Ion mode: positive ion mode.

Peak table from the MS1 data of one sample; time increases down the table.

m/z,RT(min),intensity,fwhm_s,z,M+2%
470.473,15.48,4.5e1,7,-,-
456.467,15.48,2.1e1,3,-,-
144.986,15.49,8.3e1,9,-,-
186.987,15.49,8.2e1,8,-,-
581.578,15.49,6.3e1,6,-,-
613.527,15.49,2.3e1,8,-,-
471.353,15.49,1.9e1,3,-,-
641.574,15.49,1.7e1,4,-,-
606.593,15.50,9.8e1,16,1,-
601.544,15.50,3.7e1,5,-,-
734.757,15.50,2.3e1,3,-,-
183.972,15.50,2.3e1,3,-,-
485.498,15.50,2.1e1,3,-,-
487.341,15.50,1.8e1,6,-,-
355.275,15.50,1.1e1,6,-,-
510.501,15.51,1.1e2,6,-,-
546.496,15.51,7.8e1,5,-,-
523.505,15.51,5.3e1,6,-,-
110.018,15.51,3.3e1,7,-,-
619.595,15.52,6.0e1,7,-,-
509.492,15.52,3.7e1,4,-,-
406.338,15.52,3.5e1,3,-,-
147.947,15.52,2.2e1,4,-,-
621.614,15.53,6.1e1,5,-,-
334.315,15.53,5.8e1,3,-,-
494.467,15.53,5.6e1,3,-,-
680.685,15.53,4.7e1,6,-,-
574.531,15.53,9.8e1,10,-,-
662.649,15.53,6.5e1,3,-,-
115.966,15.53,5.3e1,12,-,-
165.991,15.53,4.7e1,5,-,-
608.607,15.54,1.1e2,6,-,-
140.997,15.54,9.9e1,17,-,-
534.499,15.54,8.7e1,5,-,-
551.535,15.54,6.2e1,4,-,-
125.972,15.54,1.3e1,6,-,-
482.466,15.55,5.9e1,6,1,-
480.466,15.55,5.3e1,4,-,-
599.532,15.55,3.6e1,6,-,-
533.487,15.55,3.6e1,5,-,-
560.519,15.56,8.8e1,18,-,-
549.528,15.56,6.2e1,4,-,-
506.464,15.56,5.5e1,8,-,-
284.918,15.56,2.1e1,4,-,-
520.481,15.57,7.5e1,9,-,-
676.671,15.57,6.7e1,3,-,-
142.992,15.57,4.4e1,4,-,-
114.016,15.57,2.2e1,4,-,-
602.555,15.58,1.0e2,13,-,-
638.660,15.58,8.1e1,5,-,-
607.585,15.58,6.8e1,4,-,-
651.633,15.58,4.6e1,7,-,-
568.578,15.58,1.1e2,5,-,-
579.567,15.58,8.8e1,17,-,-
496.488,15.58,7.4e1,5,-,-
615.564,15.58,4.5e1,5,-,-
701.661,15.58,2.9e1,8,-,-
245.883,15.58,2.0e1,4,-,-
633.616,15.59,5.2e1,5,-,-
698.641,15.59,3.8e1,7,-,-
746.738,15.59,2.7e1,4,-,-
487.385,15.59,1.6e1,6,-,-
508.482,15.60,9.1e1,38,-,-
526.531,15.60,9.1e1,7,-,-
582.593,15.60,8.4e1,4,-,-
494.462,15.60,6.0e1,6,-,-
621.607,15.60,5.3e1,4,-,-
547.499,15.60,3.3e1,5,-,-
146.985,15.60,3.3e1,4,-,-
619.588,15.61,6.0e1,4,-,-
618.601,15.62,1.1e2,10,-,-
616.570,15.62,9.9e1,5,-,-
141.986,15.62,9.8e1,7,-,-
636.635,15.62,9.3e1,5,-,-
660.644,15.62,7.3e1,4,-,-
136.024,15.62,2.2e1,3,-,-
634.623,15.63,1.1e2,25,-,-
534.506,15.63,9.9e1,11,-,-
502.445,15.63,1.8e1,3,-,-
602.571,15.64,9.0e1,5,-,-
569.572,15.64,6.5e1,6,-,-
690.686,15.64,5.6e1,7,-,-
100.010,15.64,5.5e1,5,-,-
665.680,15.64,3.3e1,3,-,-
712.650,15.64,2.6e1,5,-,-
766.741,15.64,1.2e1,4,-,-
646.632,15.64,8.5e1,9,-,-
520.489,15.64,8.3e1,10,-,-
591.554,15.64,7.0e1,6,-,-
583.584,15.64,5.4e1,4,-,-
625.639,15.64,5.2e1,6,-,-
137.965,15.64,1.6e1,6,-,-
577.549,15.65,7.9e1,18,-,-
660.637,15.65,7.7e1,8,1,-
643.603,15.65,3.4e1,4,-,-
483.470,15.65,2.8e1,5,-,-
668.580,15.65,2.6e1,4,-,-
750.726,15.65,1.8e1,4,-,-
484.485,15.66,6.0e1,11,-,-
565.552,15.67,9.1e1,4,-,-
384.355,15.67,8.2e1,9,-,-
496.482,15.67,8.0e1,4,-,-
605.573,15.67,7.9e1,12,-,-
537.524,15.67,6.0e1,6,-,-
558.502,15.67,5.5e1,5,-,-
686.653,15.67,5.2e1,5,-,-
114.014,15.67,2.6e1,3,-,-
408.353,15.67,2.5e1,4,-,-
593.581,15.68,8.8e1,3,-,-
549.518,15.68,6.1e1,6,-,-
589.543,15.68,5.7e1,6,-,-
545.510,15.68,2.6e1,5,-,-
186.986,15.69,6.9e1,5,-,-
600.544,15.69,6.4e1,7,-,-
484.476,15.69,5.3e1,8,-,-
671.633,15.69,3.2e1,3,-,-
800.739,15.69,1.0e1,4,-,-
511.501,15.69,4.7e1,4,-,-
653.665,15.69,2.6e1,6,-,-
641.621,15.69,2.3e1,5,-,-
560.508,15.70,8.0e1,5,-,-
509.470,15.70,3.5e1,9,-,-
485.470,15.70,2.1e1,6,-,-
593.591,15.71,7.8e1,3,-,-
551.523,15.71,6.6e1,7,-,-
631.586,15.71,6.1e1,5,-,-
659.627,15.71,4.2e1,11,-,-
145.953,15.71,4.1e1,3,-,-
486.507,15.71,1.6e1,5,-,-
583.599,15.72,5.4e1,5,-,-
528.542,15.72,4.8e1,7,-,-
701.651,15.72,3.5e1,4,-,-
632.606,15.73,1.1e2,17,-,-
610.619,15.73,9.9e1,6,-,-
546.493,15.73,8.1e1,11,-,-
692.677,15.73,6.1e1,3,-,-
684.632,15.73,3.8e1,4,-,-
715.690,15.73,2.3e1,4,-,-
719.728,15.73,1.7e1,4,-,-
656.599,15.74,6.3e1,9,-,-
700.677,15.74,5.2e1,4,-,-
101.013,15.74,2.5e1,6,-,-
632.614,15.75,1.0e2,6,-,-
644.601,15.75,8.6e1,8,-,-
628.588,15.75,6.4e1,4,-,-
677.668,15.75,4.4e1,4,-,-
764.683,15.75,1.3e1,4,-,-
650.643,15.75,1.1e2,6,-,-
496.483,15.75,7.8e1,6,-,-
223.994,15.75,5.4e1,5,-,-
506.457,15.75,4.7e1,4,-,-
165.995,15.75,3.7e1,14,-,-
158.970,15.75,3.4e1,4,-,-
534.502,15.76,9.2e1,4,-,-
617.579,15.76,6.4e1,6,-,-
535.494,15.76,5.1e1,7,-,-
728.684,15.76,3.1e1,3,-,-
476.422,15.76,1.8e1,5,-,-
137.968,15.76,1.2e1,4,-,-
676.665,15.77,6.7e1,5,-,-
575.516,15.77,6.0e1,4,-,-
639.594,15.77,4.4e1,4,-,-
438.389,15.77,1.5e1,3,-,-
619.591,15.78,8.2e1,6,-,-
141.985,15.78,7.9e1,3,-,-
658.627,15.78,7.7e1,4,-,-
531.413,15.78,6.3e1,8,-,-
494.466,15.78,6.0e1,9,-,-
384.352,15.78,4.4e1,6,-,-
698.651,15.78,4.3e1,3,-,-
609.610,15.79,7.6e1,6,-,-
690.677,15.79,6.8e1,7,-,-
549.516,15.79,6.5e1,8,-,-
616.579,15.80,1.0e2,8,-,-
534.493,15.80,9.8e1,4,-,-
607.590,15.80,9.8e1,13,-,-
338.347,15.80,8.6e1,4,-,-
532.472,15.80,8.0e1,4,-,-
537.511,15.80,6.7e1,16,-,-
686.654,15.80,5.9e1,5,-,-
100.013,15.80,3.2e1,13,-,-
103.956,15.80,2.3e1,14,-,-
731.678,15.80,1.8e1,6,-,-
646.620,15.80,1.1e2,6,-,-
140.999,15.80,8.5e1,11,-,-
640.656,15.80,4.4e1,6,-,-
509.509,15.80,2.7e1,4,-,-
588.546,15.81,1.1e2,3,-,-
572.510,15.81,6.3e1,2,-,-
484.474,15.81,5.1e1,4,-,-
115.968,15.81,2.6e1,6,-,-
545.481,15.81,2.4e1,8,-,-
494.477,15.82,5.4e1,4,-,-
145.957,15.82,3.3e1,6,-,-
504.445,15.82,2.9e1,4,-,-
503.425,15.82,1.7e1,4,-,-
560.514,15.83,1.0e2,8,-,-
628.569,15.83,8.4e1,10,-,-
565.548,15.84,9.5e1,8,-,-
567.558,15.84,8.4e1,10,-,-
623.609,15.84,6.9e1,4,-,-
704.701,15.84,5.2e1,3,-,-
492.458,15.84,3.9e1,3,-,-
513.502,15.84,3.3e1,4,-,-
744.718,15.84,2.9e1,8,-,-
638.649,15.85,9.1e1,4,-,-
674.659,15.85,7.9e1,9,-,-
539.535,15.85,6.9e1,6,-,-
523.496,15.85,5.8e1,7,-,-
587.524,15.85,4.8e1,5,-,-
136.024,15.85,2.3e1,11,-,-
639.531,15.85,2.2e1,5,-,-
548.524,15.86,1.1e2,8,-,-
510.501,15.86,8.9e1,4,-,-
678.678,15.86,8.1e1,3,-,-
186.982,15.86,5.0e1,4,-,-
664.656,15.87,9.1e1,14,-,-
676.666,15.87,7.7e1,7,1,-
583.592,15.87,6.2e1,7,-,-
647.625,15.87,5.4e1,3,-,-
399.310,15.87,2.1e1,4,-,-
593.570,15.88,9.8e1,4,-,-
512.516,15.88,7.7e1,10,-,-
553.542,15.88,7.5e1,8,-,-
500.516,15.88,3.5e1,8,-,-
492.444,15.88,3.4e1,3,-,-
719.686,15.88,2.4e1,3,-,-
758.740,15.88,2.0e1,5,-,-
144.985,15.89,8.7e1,18,-,-
614.562,15.89,8.0e1,5,-,-
642.604,15.89,6.3e1,7,-,-
506.455,15.89,5.2e1,4,-,-
602.560,15.90,1.1e2,4,-,-
639.614,15.90,5.4e1,4,-,-
694.702,15.90,4.3e1,4,-,-
730.729,15.90,4.2e1,3,-,-
652.643,15.91,7.6e1,3,-,-
508.489,15.91,7.4e1,9,-,-
569.581,15.91,6.5e1,5,-,-
651.648,15.91,6.2e1,3,-,-
684.646,15.91,5.3e1,9,-,-
112.518,15.91,5.3e1,3,-,-
696.655,15.91,4.2e1,3,-,-
422.352,15.91,2.0e1,7,-,-
101.506,15.91,1.8e1,6,-,-
616.584,15.91,1.0e2,6,-,-
672.631,15.91,6.7e1,6,-,-
587.532,15.91,4.9e1,5,-,-
383.306,15.91,4.8e1,6,-,-
551.539,15.92,7.1e1,4,-,-
243.891,15.92,3.0e1,3,-,-
686.646,15.94,6.6e1,6,-,-
570.588,15.94,6.0e1,5,-,-
661.618,15.94,5.2e1,8,-,-
662.648,15.95,1.1e2,9,1,-
674.648,15.95,8.4e1,4,-,-
678.674,15.95,7.8e1,5,-,-
623.616,15.95,7.6e1,5,-,-
607.597,15.95,7.5e1,5,-,-
508.481,15.95,7.4e1,3,-,-
591.564,15.95,7.4e1,2,-,-
603.568,15.95,7.3e1,4,-,-
496.483,15.95,7.2e1,9,-,-
494.455,15.95,5.3e1,8,-,-
558.511,15.95,5.3e1,5,-,-
113.015,15.95,5.2e1,18,-,-
732.721,15.95,4.1e1,5,-,-
438.419,15.95,1.7e1,3,-,-
646.618,15.96,1.1e2,9,-,-
567.576,15.96,7.7e1,4,-,-
750.759,15.96,2.4e1,3,-,-
186.149,15.96,1.6e1,4,-,-
588.548,15.97,1.0e2,7,-,-
534.501,15.97,9.9e1,10,-,-
605.579,15.97,8.2e1,9,-,-
645.603,15.97,6.1e1,6,-,-
665.665,15.97,5.8e1,4,-,-
601.537,15.97,5.0e1,6,-,-
570.449,15.97,2.8e1,3,-,-
103.954,15.97,2.3e1,8,-,-
621.614,15.97,8.6e1,6,-,-
615.562,15.97,4.8e1,4,-,-
407.345,15.97,3.2e1,5,-,-
478.437,15.97,3.2e1,5,-,-
143.964,15.98,8.5e1,14,-,-
140.998,15.98,5.0e1,10,-,-
547.486,15.98,4.8e1,5,-,-
112.518,15.98,4.0e1,5,-,-
339.278,15.98,2.8e1,5,-,-
471.357,15.98,2.2e1,4,-,-
663.641,15.99,6.7e1,7,-,-
523.506,15.99,4.3e1,3,-,-
586.534,16.00,7.4e1,5,-,-
656.606,16.00,6.4e1,5,-,-
129.987,16.00,1.8e1,4,-,-
543.452,16.01,1.9e1,7,-,-
115.966,16.01,1.8e1,7,-,-
332.298,16.02,9.8e1,2,-,-
522.496,16.02,9.8e1,16,-,-
587.525,16.02,4.4e1,4,-,-
673.634,16.02,3.7e1,5,-,-
310.730,16.02,2.7e1,3,-,-
499.515,16.02,2.5e1,5,-,-
553.560,16.03,7.3e1,3,-,-
704.712,16.03,4.8e1,5,-,-
599.566,16.03,4.2e1,4,-,-
511.490,16.03,3.5e1,4,-,-
543.567,16.03,1.6e1,4,-,-
581.574,16.04,8.1e1,4,-,-
656.621,16.04,6.2e1,6,-,-
635.627,16.05,8.1e1,4,-,-
678.679,16.05,7.6e1,4,-,-
569.564,16.05,7.4e1,6,-,-
649.635,16.05,7.3e1,7,-,-
103.958,16.05,2.3e1,10,-,-
750.754,16.05,2.1e1,4,-,-
707.715,16.06,3.8e1,5,-,-
482.450,16.06,3.7e1,4,-,-
468.450,16.06,3.1e1,4,-,-
223.983,16.06,2.7e1,3,-,-
646.629,16.07,1.1e2,7,-,-
508.478,16.07,6.9e1,5,-,-
700.666,16.07,6.2e1,17,-,-
362.935,16.07,2.4e1,4,-,-
574.536,16.08,9.8e1,11,-,-
662.649,16.08,9.5e1,7,-,-
534.499,16.08,8.6e1,4,-,-
591.570,16.08,8.5e1,12,-,-
528.552,16.08,5.2e1,3,-,-
141.983,16.08,4.9e1,10,-,-
413.274,16.08,4.0e1,3,-,-
112.518,16.08,3.1e1,11,-,-
145.955,16.08,2.9e1,5,-,-
105.959,16.08,1.6e1,3,-,-
616.580,16.08,1.1e2,12,-,-
630.589,16.08,9.8e1,3,-,-
546.495,16.08,6.9e1,11,-,-
677.656,16.08,5.4e1,10,-,-
182.969,16.08,4.3e1,5,-,-
170.100,16.08,2.3e1,3,-,-
626.614,16.09,7.9e1,5,-,-
702.677,16.09,5.7e1,3,-,-
100.014,16.09,2.1e1,5,-,-
645.612,16.10,5.3e1,6,-,-
706.695,16.10,5.3e1,8,-,-
518.470,16.10,4.7e1,4,-,-
369.285,16.10,1.9e1,7,-,-
560.516,16.11,8.8e1,5,-,-
226.953,16.11,8.0e1,4,-,-
732.723,16.11,4.3e1,4,-,-
602.560,16.12,1.1e2,10,-,-
690.689,16.12,8.0e1,6,-,-
658.622,16.13,8.8e1,6,-,-
563.532,16.13,6.5e1,6,-,-
589.546,16.13,5.9e1,8,-,-
472.474,16.13,3.4e1,3,-,-
506.480,16.13,5.5e1,4,-,-
158.969,16.13,5.0e1,7,-,-
757.650,16.13,1.2e1,4,-,-
540.539,16.14,9.5e1,8,-,-
635.615,16.14,6.6e1,6,-,-
430.921,16.14,3.7e1,4,-,-
672.646,16.15,7.8e1,13,-,-
617.581,16.15,6.5e1,6,-,-
599.518,16.15,3.6e1,3,-,-
711.639,16.15,2.0e1,3,-,-
103.951,16.15,1.9e1,4,-,-
614.562,16.16,8.0e1,12,-,-
495.459,16.16,2.8e1,4,-,-
570.599,16.17,5.9e1,4,-,-
541.546,16.17,5.1e1,10,-,-
544.492,16.17,4.0e1,5,-,-
638.647,16.18,9.6e1,5,-,-
628.580,16.18,8.2e1,3,-,-
146.982,16.18,4.8e1,14,-,-
413.268,16.18,3.7e1,6,-,-
796.763,16.18,2.1e1,5,-,-
406.330,16.19,1.0e2,4,-,-
526.519,16.19,8.2e1,6,-,-
338.342,16.19,8.1e1,7,-,-
609.603,16.19,7.9e1,11,-,-
641.556,16.19,3.9e1,4,-,-
644.618,16.19,9.9e1,11,-,-
481.443,16.19,2.0e1,5,-,-
600.545,16.20,8.6e1,4,-,-
510.510,16.20,8.5e1,5,-,-
658.630,16.20,8.3e1,4,-,-
512.517,16.20,7.5e1,12,-,-
560.518,16.20,7.3e1,6,-,-
695.679,16.20,3.2e1,6,-,-
649.639,16.21,6.8e1,3,-,-
692.709,16.21,6.1e1,5,-,-
670.633,16.21,5.2e1,4,-,-
699.624,16.21,2.9e1,4,-,-
669.696,16.21,2.0e1,4,-,-
520.493,16.22,6.2e1,4,-,-
684.624,16.22,4.9e1,4,-,-
629.551,16.22,4.4e1,8,-,-
479.416,16.22,1.5e1,3,-,-
616.582,16.23,1.0e2,7,-,-
